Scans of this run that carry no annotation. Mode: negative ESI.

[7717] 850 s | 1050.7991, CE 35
209.7673	77
232.2907	91
325.1840	99
338.8078	100
387.2164	100
577.3265	93
632.2355	93
795.3533	91

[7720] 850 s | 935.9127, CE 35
103.9936	2
255.2314	7
265.2520	3
283.2625	62
935.9113	100

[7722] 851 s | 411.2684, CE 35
68.0093	39
78.9184	100
88.9488	49
91.8918	47
118.8584	49
160.9930	48
243.1772	46
315.8300	42
387.0119	46

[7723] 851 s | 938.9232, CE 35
108.0677	5
212.2517	9
269.0093	8
283.2617	12
284.2660	21
285.2683	15
450.9102	8
670.7210	10
892.6227	39
938.9227	100

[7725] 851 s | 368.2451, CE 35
82.0466	34
188.8264	34
224.0759	35
296.0964	38
324.0918	100

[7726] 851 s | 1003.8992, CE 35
173.2167	13
237.7822	18
261.8025	13
283.2629	78
440.3828	16
700.1427	15
891.4153	13
935.9122	100
937.9805	14
1003.8986	72

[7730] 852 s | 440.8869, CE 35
91.1200	6
146.9604	28
168.9599	6
174.9552	100
304.9128	90
358.1935	5

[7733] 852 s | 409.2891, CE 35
247.7525	85
248.0229	87
250.7267	89
390.6639	100

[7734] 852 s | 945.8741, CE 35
112.9850	17
144.9125	10
162.0667	9
169.8085	10
182.2363	10
206.1179	10
283.2629	54
681.6625	13
900.0234	13
909.8971	100

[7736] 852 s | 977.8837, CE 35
147.1880	7
147.9332	7
239.2950	9
275.9343	8
283.2628	85
628.0001	10
909.8973	100
941.7811	17
969.8211	12
977.8832	83

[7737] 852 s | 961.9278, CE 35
128.9296	9
177.8318	10
198.8549	9
218.2430	11
220.1589	10
281.2472	66
481.0938	11
489.8279	11
581.6935	11
961.9281	100

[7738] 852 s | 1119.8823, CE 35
136.1293	4
169.0081	5
169.0343	5
216.2190	5
316.3327	5
344.7093	6
627.7955	6
788.9218	7
941.7803	100
1055.8656	11

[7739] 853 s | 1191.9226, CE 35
161.8265	12
276.9861	11
291.9854	13
309.1576	13
333.3564	11
471.1719	12
544.2226	15
725.4194	14
1013.8210	89
1055.8658	100

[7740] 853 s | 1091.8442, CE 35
198.9930	77
205.7968	78
275.8300	82
450.3362	79
524.1151	83
530.5299	88
641.4882	80
642.7900	74
671.0125	87
913.7543	100

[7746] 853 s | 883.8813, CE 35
101.1263	3
251.8727	5
283.2626	72
366.2639	5
462.0549	6
506.7634	6
600.4099	6
656.3575	6
883.8807	100

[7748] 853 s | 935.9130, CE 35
103.9899	2
103.9932	3
255.2318	5
281.2470	10
283.2628	57
361.1430	2
715.4741	2
747.4702	2
768.4417	2
935.9124	100

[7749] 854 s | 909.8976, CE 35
101.0987	1
101.1029	2
255.2314	8
265.2525	2
283.2627	60
909.8972	100

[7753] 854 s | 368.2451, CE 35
65.9100	25
81.0438	23
161.0832	24
224.0753	31
269.3277	22
296.0970	53
324.0913	100

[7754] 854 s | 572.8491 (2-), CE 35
164.9263	58
173.4005	53
173.4101	100
174.9552	63
232.9133	48
242.9418	28
258.3397	14
300.9006	32
368.8879	56
526.3337	18

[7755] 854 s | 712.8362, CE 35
174.9563	52
263.8025	20
304.9150	100
343.9915	22
362.2549	21
372.9018	33
440.8892	24
543.7822	20
550.1171	21
703.0303	22

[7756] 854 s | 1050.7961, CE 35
181.2325	74
229.1678	74
248.1627	85
363.6899	79
364.9328	76
506.9037	79
535.2200	75
595.7278	79
928.2318	86
973.9783	100

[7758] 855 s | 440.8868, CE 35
121.8532	6
125.9659	7
146.9602	30
164.0455	7
168.1215	7
174.9552	100
304.9126	95
329.0731	6

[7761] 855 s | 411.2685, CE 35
78.9183	100
89.0446	30
141.0652	31
401.0671	38

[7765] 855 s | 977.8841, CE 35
198.0818	17
283.2631	100
435.3324	18
439.4154	16
488.5569	16
625.6800	16
672.7731	21
909.8969	92
941.7768	31
977.8828	89

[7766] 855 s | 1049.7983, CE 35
111.0566	54
230.9226	80
323.0197	80
540.5790	100

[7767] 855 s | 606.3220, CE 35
139.8960	80
205.9927	77
356.0135	82
362.6708	82
456.0550	75
459.4948	73
480.2968	100
600.0682	91

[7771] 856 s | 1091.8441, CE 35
125.1555	64
132.0077	62
143.9098	69
195.0907	68
199.1390	82
279.2514	100
415.1345	81
419.7774	79
491.7563	83
880.1219	92

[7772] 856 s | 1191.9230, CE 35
247.8604	13
341.0896	16
450.2031	13
488.3496	14
617.0886	13
836.9855	14
960.7067	16
991.2014	16
1013.8192	100
1055.8671	70

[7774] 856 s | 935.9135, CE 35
103.9933	4
149.1020	3
186.0175	3
281.2467	21
283.2625	31
285.0335	3
314.9128	3
332.3430	3
443.9252	3
935.9122	100

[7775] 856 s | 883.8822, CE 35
255.2317	15
265.2512	4
283.2627	79
342.0473	2
355.2965	3
361.3123	3
444.0762	3
537.5542	2
814.3635	3
883.8813	100

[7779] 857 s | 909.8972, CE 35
101.0992	2
101.1024	3
166.8309	2
255.2313	10
265.2527	4
281.2473	2
283.2627	57
607.5820	2
722.7631	2
909.8962	100

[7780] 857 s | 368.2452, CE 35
69.9522	26
105.9899	27
126.9303	27
213.2172	27
224.0763	35
296.0968	39
323.1284	30
324.0927	100
353.7250	26

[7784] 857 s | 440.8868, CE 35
80.0810	5
84.0553	5
106.1321	5
108.8816	5
111.1083	5
130.9950	5
146.9605	31
174.9552	100
304.9127	91
437.3447	5

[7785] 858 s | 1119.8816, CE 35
117.1287	4
117.9619	5
181.9847	6
286.3318	6
300.6730	6
474.5393	7
502.0565	7
941.7795	21
942.7838	100
1056.8641	11

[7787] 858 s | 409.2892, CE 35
97.8998	89
146.0264	86
179.1647	97
189.0494	85
208.9609	93
300.9635	100

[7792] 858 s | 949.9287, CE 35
213.1099	8
218.9069	9
239.8710	9
269.2469	15
283.2625	34
292.9460	9
297.2786	16
355.2850	11
389.2980	10
949.9283	100

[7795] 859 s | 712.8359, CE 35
110.0892	15
174.9561	45
254.9572	16
304.9142	100
317.2194	16
372.9008	26
426.2788	18

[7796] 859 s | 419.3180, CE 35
90.1148	19
148.9497	21
157.1268	19
336.7025	24
349.9629	21
357.2817	100

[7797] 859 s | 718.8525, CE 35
143.1246	28
174.9565	100
242.9438	60
290.6818	26
378.9192	43
418.0338	27
517.2880	26
543.2316	28
578.7759	27
593.4614	26

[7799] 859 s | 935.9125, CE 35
165.1770	9
281.2473	24
283.2630	34
609.1609	14
935.9132	100

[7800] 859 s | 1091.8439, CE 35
106.8668	51
127.8892	59
162.9464	66
220.0065	80
283.0048	82
404.2841	82
510.2729	84
514.8083	93
957.1908	100
971.5828	89

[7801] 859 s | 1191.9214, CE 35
138.8638	14
316.3367	14
350.0328	14
369.0421	14
382.0201	15
551.9727	15
1013.8271	30
1014.8232	95
1056.8685	100
1128.7410	20

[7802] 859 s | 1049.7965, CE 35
103.8684	54
128.0657	58
171.0472	73
178.1420	85
242.9422	83
274.2071	88
280.0955	85
913.9456	100
917.5854	98

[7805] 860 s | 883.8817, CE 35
255.2310	16
283.2625	73
330.3174	3
444.3619	3
478.6783	3
540.0640	3
568.1668	4
676.7129	3
857.1367	4
883.8809	100

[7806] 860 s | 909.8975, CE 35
255.2321	28
283.2630	100
284.2661	49
450.2246	27
492.4169	31
559.6956	30
640.0392	25
679.0735	26
816.2382	25
898.9218	26

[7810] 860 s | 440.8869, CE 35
131.0077	5
146.9603	22
146.9662	4
174.1016	5
174.9552	100
190.9902	4
300.6927	4
304.9128	79

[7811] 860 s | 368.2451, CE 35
63.8883	33
133.0771	34
224.0758	82
296.0975	64
324.0919	100
326.9862	47
351.3268	34

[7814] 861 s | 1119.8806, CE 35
120.9188	5
132.1564	4
190.2281	5
404.4320	5
467.2088	6
550.8635	6
629.6559	6
775.5685	6
941.7806	100
1055.8617	12

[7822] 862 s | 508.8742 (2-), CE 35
173.4012	29
173.4110	31
174.9551	50
263.5288	4
285.3039	4
304.9124	100
372.8993	10
385.7106	5
635.3996	4
703.4720	4

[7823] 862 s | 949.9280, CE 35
269.2479	11
283.2628	36
284.6873	6
297.2782	17
398.0589	5
531.7469	5
559.9167	6
606.8593	7
635.0635	6
949.9276	100

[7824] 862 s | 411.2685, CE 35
70.8867	19
74.5994	13
78.9184	27
112.6247	12
129.6481	13
135.4661	12
149.5814	13
173.4028	100
173.4122	44
352.6767	13

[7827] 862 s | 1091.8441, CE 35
115.0002	56
134.8389	57
142.0370	54
167.8671	60
472.5756	86
551.0066	87
757.1608	100

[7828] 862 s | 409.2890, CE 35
79.0389	81
122.9453	80
163.0940	90
170.8960	93
245.0490	100

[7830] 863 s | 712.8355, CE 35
174.9561	42
216.0316	17
216.1644	16
295.9752	16
304.9145	100
348.9706	18
519.4865	17
560.0804	16
650.8405	19
694.5533	16

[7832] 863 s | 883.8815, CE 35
130.9341	6
148.9791	5
161.0503	6
238.0313	7
255.2322	17
283.2626	55
324.1696	7
457.6544	7
542.6614	8
883.8806	100

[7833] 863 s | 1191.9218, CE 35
138.8917	10
205.0453	11
264.2907	12
316.0309	11
399.4095	10
410.8656	11
414.6606	12
997.7916	18
1013.8202	100
1055.8651	85

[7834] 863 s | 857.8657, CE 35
101.1017	5
112.1199	6
130.9272	6
150.9368	7
170.2073	7
265.2521	8
283.2626	49
421.2309	8
663.7161	8
857.8656	100

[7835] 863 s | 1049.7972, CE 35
310.7650	81
480.8399	98
533.7996	89
538.4395	84
559.0368	100
619.1445	85
700.1087	94
787.5078	92
928.9583	86
1025.1337	91

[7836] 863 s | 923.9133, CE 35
143.1062	8
146.1574	6
222.0992	7
269.2476	11
283.2620	23
297.2787	16
554.9008	8
627.1757	10
743.6121	9
923.9123	100

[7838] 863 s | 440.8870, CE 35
97.0081	4
102.0982	5
122.0537	4
131.0536	5
135.0815	4
146.9604	26
147.1350	5
174.9552	100
304.9126	84
330.0558	4

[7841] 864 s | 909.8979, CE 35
281.2463	41
477.9821	19
588.9631	17
909.8951	100

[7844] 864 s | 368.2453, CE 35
224.0757	91
267.9567	34
269.9886	40
272.0444	50
296.0968	75
324.0921	100
356.3185	41

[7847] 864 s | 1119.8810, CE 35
384.3942	4
414.6567	4
453.8914	5
695.4276	4
700.0114	4
729.6471	5
745.5898	4
796.7310	5
941.7807	100
1055.8632	6

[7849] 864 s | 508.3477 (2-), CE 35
173.4084	29
174.9551	40
282.6537	4
304.9125	100
335.9734	4
372.8987	8
599.2553	4
763.3757	4
887.3296	4
982.3428	4

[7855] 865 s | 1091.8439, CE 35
108.0720	48
127.1692	66
135.0810	65
136.8528	58
146.1696	71
288.7292	87
296.0249	86
401.3086	100
694.3241	88
720.4433	94

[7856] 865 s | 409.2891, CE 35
105.4567	12
119.3553	13
121.3381	13
147.2931	16
147.3016	25
147.3117	58
147.3203	27
147.3300	17
173.4058	100
190.7581	12

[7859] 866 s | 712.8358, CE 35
171.8896	23
174.1400	21
174.9564	75
181.8327	23
230.8395	21
254.2022	24
304.9153	100
407.1761	25
440.8878	23
634.6569	25

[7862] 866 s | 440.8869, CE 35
66.8848	5
74.0890	6
138.9112	5
146.9604	32
161.0747	5
174.9550	100
176.8065	6
253.3047	6
304.9125	92
382.8488	6

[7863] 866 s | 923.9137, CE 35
165.9239	6
220.2169	7
269.2475	17
283.2628	18
313.1259	8
347.2599	8
356.4311	7
638.1224	8
865.5976	7
923.9126	100

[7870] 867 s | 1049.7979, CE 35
114.1517	53
123.0710	61
166.9165	78
186.0293	71
341.3727	94
431.9881	100

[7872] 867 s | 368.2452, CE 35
65.9522	27
126.0148	31
154.1348	33
176.8645	31
199.0443	46
212.0267	30
224.0766	42
278.9326	28
296.0976	75
324.0920	100

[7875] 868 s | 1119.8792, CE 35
192.9848	8
406.7574	10
550.6995	9
773.9361	8
911.9401	10
942.7829	100
1056.8707	10

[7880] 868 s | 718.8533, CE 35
174.9565	100
239.9584	21
242.9437	53
283.9784	19
310.9315	26
340.0860	23
378.9183	37
406.8197	21
509.0984	22
672.3614	31

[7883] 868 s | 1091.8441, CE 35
108.1068	55
158.9327	93
356.9173	100
487.5451	93
706.1735	91

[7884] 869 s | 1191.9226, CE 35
111.0544	10
129.1636	10
318.2504	12
358.3533	13
425.9194	14
464.1572	14
780.0981	14
1013.8208	100
1055.8654	95

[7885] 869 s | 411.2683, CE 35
78.9184	100
87.0740	38
100.0183	47
160.8318	41
251.1749	34
270.1037	37
342.8421	39

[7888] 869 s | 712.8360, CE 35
174.9566	93
299.0897	16
304.9147	100
372.8999	27
377.8688	17
409.9421	19
440.8892	21
444.8364	17
581.3499	18
671.0403	18

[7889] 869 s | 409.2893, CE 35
93.3284	10
101.6085	11
105.7885	9
133.5672	10
136.2217	10
167.3917	13
173.4078	100
212.7893	12
270.2568	13

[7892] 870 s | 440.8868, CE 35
96.9461	5
146.9604	29
174.9552	100
304.9124	73
412.8540	7
436.1594	5

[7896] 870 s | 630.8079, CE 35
89.0307	68
164.9264	100
174.9554	74
209.2043	60
358.8600	82
539.4617	63

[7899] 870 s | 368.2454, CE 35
199.0450	33
224.0760	62
296.0979	41
311.6797	32
324.0911	100

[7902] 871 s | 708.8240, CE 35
163.1947	35
164.9278	61
174.9561	100
232.9146	38
300.9013	52
334.0116	36
368.8902	51
623.7578	43
704.9171	37

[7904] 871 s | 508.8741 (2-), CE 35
146.9606	4
173.4005	13
173.4100	26
174.9551	47
229.9150	4
304.9124	100
372.8987	13
536.2775	4
669.4968	5
737.9482	4

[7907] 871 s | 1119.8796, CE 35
105.9720	3
110.8468	4
112.8496	3
165.1977	4
281.1255	5
323.9395	6
668.2949	6
941.7804	100
1025.8322	7
1055.8605	10

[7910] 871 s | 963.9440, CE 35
192.8782	4
203.1803	5
283.2628	74
305.8155	5
351.9883	5
371.0729	7
457.3065	5
545.8696	6
633.3209	6
963.9437	100

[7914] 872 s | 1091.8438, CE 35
105.9156	48
110.1152	55
119.9772	60
184.0802	77
457.9612	96
648.4149	100
660.5262	92
815.0263	87

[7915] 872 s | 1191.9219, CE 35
114.0106	7
125.8333	7
147.1816	9
177.2026	10
589.8020	12
719.9420	13
851.8198	12
997.7887	17
1013.8209	78
1055.8671	100

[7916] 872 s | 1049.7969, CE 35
125.0414	56
136.8289	54
198.0169	72
239.1430	86
614.6454	78
704.7059	77
746.7675	96
863.2737	87
886.4609	100

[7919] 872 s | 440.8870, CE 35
99.0879	4
137.0229	5
146.9603	25
167.8602	6
174.9552	100
200.9474	5
257.2344	6
260.8696	6
304.9126	80

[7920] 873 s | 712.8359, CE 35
174.9487	19
174.9565	63
252.8646	19
287.3585	20
304.9143	100
372.9016	27
440.8896	36
445.2326	21
624.6239	19
646.3052	22

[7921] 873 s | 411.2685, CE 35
78.9182	100
114.0493	50
144.9179	52
163.9161	57

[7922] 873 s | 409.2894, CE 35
147.2965	28
147.3050	39
147.3152	55
147.3244	24
147.3331	18
173.4079	100
198.0314	15
202.3762	14
203.1745	17
349.5652	15

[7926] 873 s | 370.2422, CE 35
61.9968	76
112.9850	100
148.8533	85
156.9305	76
164.9268	94
183.0937	91
273.3040	85
352.7414	91

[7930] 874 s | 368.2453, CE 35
64.0505	43
133.9476	34
157.0127	35
195.8627	36
224.0765	65
296.0962	41
324.0918	100

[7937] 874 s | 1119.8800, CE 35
114.0778	3
122.1437	3
148.9853	5
195.1755	5
389.8710	7
434.3496	6
652.5510	6
941.7809	100
944.1672	6
1055.8752	8

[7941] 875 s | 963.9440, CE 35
103.9935	2
107.1079	2
130.9131	2
231.0622	2
283.2627	62
386.9617	3
682.0771	4
712.5527	3
771.7178	3
963.9425	100

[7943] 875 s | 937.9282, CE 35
100.1154	5
149.9936	7
221.8038	6
245.7419	6
270.1369	6
283.2626	60
290.9445	6
485.2006	6
891.6188	30
937.9278	100

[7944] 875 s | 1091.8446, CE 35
112.0320	63
137.8831	64
177.1716	79
264.9031	91
287.8606	86
369.2014	89
377.2909	92
558.0565	89
560.6056	100

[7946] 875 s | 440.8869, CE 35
103.0386	6
146.9604	32
168.8447	6
174.9552	100
304.9125	96
322.7359	7
342.2130	6

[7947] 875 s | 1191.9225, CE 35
115.8363	6
172.0997	9
223.0630	10
676.8080	10
703.4092	10
759.5244	16
997.7835	20
1013.7007	15
1013.8201	100
1055.8677	84

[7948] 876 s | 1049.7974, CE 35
129.9687	68
149.9893	68
277.0311	88
336.2481	82
394.1903	87
618.7489	91
648.6183	97
786.7753	89
788.4033	100

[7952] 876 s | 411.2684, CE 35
74.9901	29
78.9184	100
174.7990	27
192.8817	28
281.2493	31
332.3838	31
405.2535	34

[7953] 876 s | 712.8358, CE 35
85.9912	14
146.9231	16
154.8911	19
174.9563	61
217.8511	19
304.9145	100
433.2039	19
622.2527	18
677.0739	17

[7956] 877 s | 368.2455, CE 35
97.9615	56
224.0759	63
251.0666	61
296.0968	88
324.0929	100

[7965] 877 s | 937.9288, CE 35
283.2626	100
284.2657	65
345.2782	33
383.9696	36
402.8746	33
455.9624	35
541.4285	32
701.8123	34
880.3189	34
893.6220	92

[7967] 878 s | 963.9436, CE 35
110.0774	5
137.1224	5
283.2629	65
454.9331	7
510.5818	7
912.3314	8
963.9425	100

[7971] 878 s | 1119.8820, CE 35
134.8272	5
145.0311	5
180.0411	5
454.4084	8
621.7856	7
660.5278	9
882.1310	7
941.7809	100
1023.5050	7
1050.0721	7

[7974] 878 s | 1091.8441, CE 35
121.1276	54
124.9115	69
133.8988	80
147.8433	71
163.8427	72
195.9786	85
332.9914	80
444.0862	90
445.0622	95
705.4000	100

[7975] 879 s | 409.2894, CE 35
194.0099	89
223.8137	83
228.2373	83
242.1661	77
264.2953	100

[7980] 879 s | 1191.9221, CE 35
167.9803	10
244.1020	12
283.2321	11
312.3567	11
864.7396	12
997.7850	21
1013.8195	92
1020.6229	13
1055.8662	100
1082.5448	13

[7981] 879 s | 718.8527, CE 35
174.9561	95
242.9433	54
310.9307	53
378.9198	100
385.9576	40
476.3262	41
556.0035	36
568.2534	37
600.6331	40
650.8228	39

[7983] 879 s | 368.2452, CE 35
224.0764	60
296.0974	79
324.0922	100

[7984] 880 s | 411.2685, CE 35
75.9403	44
78.9184	100
110.1147	48
130.8696	46
226.2306	52
405.3171	50

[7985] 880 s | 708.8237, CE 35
109.0536	51
164.9271	64
185.8123	61
232.9151	55
262.8133	59
271.0332	56
306.0270	53
368.8898	100
600.7635	63
603.4746	51

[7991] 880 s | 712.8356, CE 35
174.9561	47
304.9143	100
388.0473	19
440.8895	29
482.6649	22
501.6574	17

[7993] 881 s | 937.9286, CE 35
188.7794	4
265.2532	7
281.8530	3
283.2628	70
345.9155	4
400.4620	5
455.7524	3
759.5256	5
891.6201	27
937.9283	100

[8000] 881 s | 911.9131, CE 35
108.8682	7
148.9902	10
240.7516	12
283.2628	46
330.2524	10
339.9697	11
364.2854	11
479.9348	12
710.1805	12
911.9124	100

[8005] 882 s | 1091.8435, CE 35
105.8813	65
126.0960	59
159.1152	79
164.0326	74
285.6880	88
489.6847	100

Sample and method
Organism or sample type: Homo sapiens
MS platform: Obitrap ID-X Tribrid
Clinical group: deceased body donor
Time: 872 days post-mortem
Decomposition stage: Skeletonised
Method: HILIC, negative ESI, metabolomics
Material: tibial bone
Study: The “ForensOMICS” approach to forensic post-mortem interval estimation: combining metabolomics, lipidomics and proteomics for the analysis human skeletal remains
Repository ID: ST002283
